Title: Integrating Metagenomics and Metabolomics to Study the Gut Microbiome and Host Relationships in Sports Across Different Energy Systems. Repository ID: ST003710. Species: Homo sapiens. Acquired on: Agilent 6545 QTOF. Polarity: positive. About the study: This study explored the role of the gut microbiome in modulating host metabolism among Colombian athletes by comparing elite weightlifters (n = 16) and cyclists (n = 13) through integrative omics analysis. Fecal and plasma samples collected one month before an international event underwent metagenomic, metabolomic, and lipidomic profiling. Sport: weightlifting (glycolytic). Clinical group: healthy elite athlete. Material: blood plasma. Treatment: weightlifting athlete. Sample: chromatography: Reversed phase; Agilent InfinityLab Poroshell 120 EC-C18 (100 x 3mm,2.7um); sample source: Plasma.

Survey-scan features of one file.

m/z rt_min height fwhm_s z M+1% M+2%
892.524 14.61 1.4e3 10 - - -
707.539 14.61 1.3e3 31 - - -
764.602 14.61 1.3e3 11 - - -
859.504 14.61 1.2e3 11 - - -
664.456 14.61 1.2e3 8 - - -
355.070 14.62 4.4e3 4 - - -
412.297 14.62 2.3e3 7 - - -
684.563 14.62 2.2e3 29 - - -
105.034 14.62 1.9e3 7 - - -
788.349 14.62 1.7e3 17 - - -
890.518 14.62 1.7e3 27 - - -
922.462 14.62 1.7e3 41 1 77 -
417.338 14.62 1.3e3 8 - - -
590.453 14.62 1.2e3 8 - - -
797.452 14.64 4.6e3 28 - - -
521.385 14.64 3.7e3 9 2 47 -
399.249 14.64 1.8e3 12 - - -
611.365 14.64 1.5e3 25 - - -
561.414 14.64 1.3e3 17 - - -
911.516 14.64 1.3e3 36 - - -
519.405 14.66 5.0e3 6 - - -
559.397 14.66 4.5e3 6 - - -
537.416 14.66 4.4e3 5 - - -
161.097 14.66 4.3e3 6 - - -
767.537 14.66 2.2e3 11 - - -
389.343 14.66 1.5e3 23 - - -
633.471 14.66 1.4e3 6 - - -
132.102 14.66 1.4e3 10 - - -
537.167 14.66 1.2e3 10 - - -
135.044 14.67 5.6e3 17 - - -
725.533 14.67 3.3e3 20 - - -
725.557 14.67 2.9e3 20 - - -
932.505 14.67 2.7e3 63 - - -
62.929 14.67 1.8e3 15 - - -
612.505 14.67 1.2e3 7 - - -
934.512 14.67 1.2e3 9 - - -
930.493 14.69 3.8e3 74 - - -
531.367 14.69 3.3e3 6 - - -
378.299 14.69 2.3e3 13 - - -
499.374 14.69 2.1e3 27 - - -
773.653 14.69 2.1e3 19 - - -
59.931 14.69 1.9e3 132 - - -
890.497 14.69 1.7e3 20 - - -
948.466 14.69 1.5e3 9 - - -
922.473 14.69 1.5e3 8 1 89 -
789.354 14.69 1.4e3 8 - - -
801.682 14.69 1.2e3 10 - - -
766.534 14.71 4.6e3 6 - - -
492.376 14.71 1.5e3 21 - - -
212.238 14.71 1.4e3 5 - - -
754.574 14.72 7.3e3 70 1 52 -
788.557 14.72 4.2e3 22 - - -
778.569 14.72 2.6e3 19 - - -
822.595 14.72 2.1e3 24 - - -
823.528 14.72 1.9e3 11 - - -
791.622 14.72 1.7e3 21 - - -
751.562 14.72 1.6e3 8 - - -
872.542 14.72 1.3e3 19 - - -
309.203 14.72 1.2e3 9 - - -
510.453 14.74 3.4e3 4 - - -
746.514 14.74 2.6e3 14 - - -
812.551 14.74 2.2e3 7 - - -
778.580 14.74 2.2e3 11 - - -
753.562 14.74 1.9e3 12 - - -
730.539 14.74 1.8e3 37 - - -
521.421 14.74 1.8e3 14 - - -
821.651 14.74 1.6e3 6 - - -
745.555 14.74 1.4e3 6 - - -
852.553 14.76 2.2e3 43 1 73 -
777.527 14.76 1.5e3 20 - - -
503.411 14.77 2.6e3 4 - - -
543.401 14.77 2.6e3 9 - - -
713.500 14.77 2.3e3 36 - - -
335.295 14.77 2.0e3 8 - - -
816.635 14.77 2.0e3 41 - - -
864.489 14.77 1.9e3 33 - - -
163.076 14.77 1.6e3 7 - - -
122.054 14.77 1.6e3 13 - - -
435.347 14.77 1.4e3 7 - - -
725.532 14.79 3.7e3 7 - - -
640.537 14.79 2.9e3 14 1 51 -
504.345 14.79 1.3e3 35 - - -
617.470 14.79 1.2e3 10 - - -
239.238 14.81 6.0e3 4 - - -
465.218 14.81 5.5e3 4 - - -
429.373 14.81 5.0e3 32 - - -
257.248 14.81 4.9e3 5 - - -
501.394 14.81 1.9e3 31 - - -
441.319 14.81 1.5e3 14 - - -
123.117 14.82 3.3e3 15 - - -
137.133 14.82 2.1e3 9 - - -
105.033 14.82 1.6e3 8 - - -
601.479 14.82 1.4e3 29 - - -
748.609 14.82 1.3e3 18 - - -
748.527 14.82 1.3e3 21 - - -
379.227 14.84 7.3e3 5 - - -
798.600 14.84 5.0e3 18 - - -
461.326 14.84 2.3e3 10 - - -
485.356 14.84 1.4e3 20 - - -
911.511 14.84 1.2e3 5 - - -
776.609 14.84 1.2e3 11 - - -
445.368 14.85 2.2e3 39 - - -
888.518 14.85 1.9e3 20 - - -
799.637 14.85 1.5e3 9 - - -
892.514 14.85 1.5e3 12 - - -
250.086 14.87 6.0e3 4 - - -
414.431 14.87 3.8e3 6 - - -
232.076 14.87 3.4e3 4 - - -
444.347 14.87 2.5e3 4 - - -
279.093 14.87 2.5e3 52 - - -
521.384 14.87 2.3e3 6 - - -
496.419 14.87 1.9e3 6 - - -
563.427 14.87 1.7e3 8 - - -
794.510 14.87 1.5e3 21 - - -
900.478 14.87 1.2e3 10 - - -
493.389 14.89 4.9e3 8 1 39 -
536.468 14.89 4.7e3 4 - - -
57.935 14.89 4.0e3 83 - - -
515.372 14.89 3.9e3 6 - - -
536.401 14.89 3.4e3 5 - - -
119.086 14.89 2.7e3 29 - - -
475.378 14.89 2.7e3 15 - - -
84.946 14.89 2.2e3 78 - - -
87.937 14.89 1.9e3 34 - - -
890.532 14.89 1.8e3 13 - - -
912.519 14.89 1.5e3 47 - - -
158.154 14.89 1.5e3 8 - - -
802.581 14.89 1.3e3 11 - - -
574.386 14.90 3.6e3 6 1 56 -
706.537 14.90 2.8e3 83 - - -
69.070 14.90 2.4e3 22 - - -
789.671 14.90 2.0e3 7 - - -
921.457 14.90 1.7e3 54 - - -
664.458 14.90 1.3e3 8 - - -
805.612 14.92 3.8e3 10 - - -
798.630 14.92 3.8e3 20 - - -
591.460 14.92 1.7e3 22 - - -
774.658 14.92 1.7e3 17 - - -
288.253 14.92 1.3e3 10 - - -
924.482 14.92 1.2e3 11 - - -
774.566 14.94 5.7e3 50 1 55 -
473.363 14.94 2.9e3 13 - - -
338.377 14.94 2.2e3 89 - - -
62.929 14.94 1.7e3 9 - - -
913.525 14.94 1.3e3 10 - - -
393.321 14.94 1.2e3 8 - - -
305.248 14.95 6.2e3 4 - - -
766.533 14.95 5.3e3 13 - - -
561.413 14.95 4.1e3 5 - - -
361.168 14.95 3.8e3 4 - - -
596.510 14.95 3.5e3 16 - - -
753.580 14.95 2.9e3 15 - - -
828.609 14.95 2.6e3 7 - - -
557.382 14.95 2.1e3 24 - - -
779.603 14.95 2.0e3 40 - - -
911.518 14.95 1.3e3 12 - - -
934.512 14.95 1.2e3 7 - - -
490.360 14.95 1.2e3 6 - - -
559.397 14.97 3.9e3 16 - - -
407.335 14.97 2.6e3 15 - - -
513.356 14.97 2.4e3 9 - - -
195.123 14.97 1.7e3 16 - - -
751.575 14.97 1.5e3 11 - - -
114.091 14.97 1.5e3 14 - - -
830.699 14.97 1.3e3 16 - - -
470.422 14.97 1.3e3 7 - - -
628.501 14.99 3.8e3 13 - - -
764.595 14.99 2.2e3 9 - - -
628.376 14.99 2.1e3 56 - - -
383.205 14.99 1.9e3 16 - - -
770.512 14.99 1.7e3 41 - - -
672.490 14.99 1.6e3 11 - - -
689.558 14.99 1.5e3 11 - - -
103.955 14.99 1.3e3 8 - - -
798.612 15.00 4.5e3 7 - - -
402.359 15.00 1.8e3 11 - - -
826.558 15.00 1.7e3 36 - - -
702.560 15.00 1.5e3 9 - - -
865.490 15.00 1.4e3 5 - - -
270.279 15.02 3.1e3 7 - - -
886.507 15.02 2.4e3 131 - - -
794.521 15.02 1.7e3 8 - - -
733.660 15.02 1.6e3 8 - - -
801.680 15.02 1.4e3 6 - - -
865.526 15.02 1.3e3 10 - - -
645.498 15.04 3.3e3 6 1 51 -
672.526 15.04 3.2e3 14 - - -
501.395 15.04 2.4e3 8 - - -
719.536 15.04 1.8e3 39 - - -
890.514 15.04 1.5e3 8 - - -
502.399 15.04 1.4e3 5 - - -
563.417 15.04 1.4e3 12 - - -
468.390 15.04 1.3e3 8 - - -
408.333 15.05 7.8e3 5 - - -
848.648 15.05 2.3e3 199 - - -
748.602 15.05 2.1e3 7 - - -
791.629 15.05 1.7e3 6 - - -
864.493 15.05 1.4e3 5 - - -
812.036 15.05 1.4e3 8 - - -
615.458 15.05 1.3e3 7 - - -
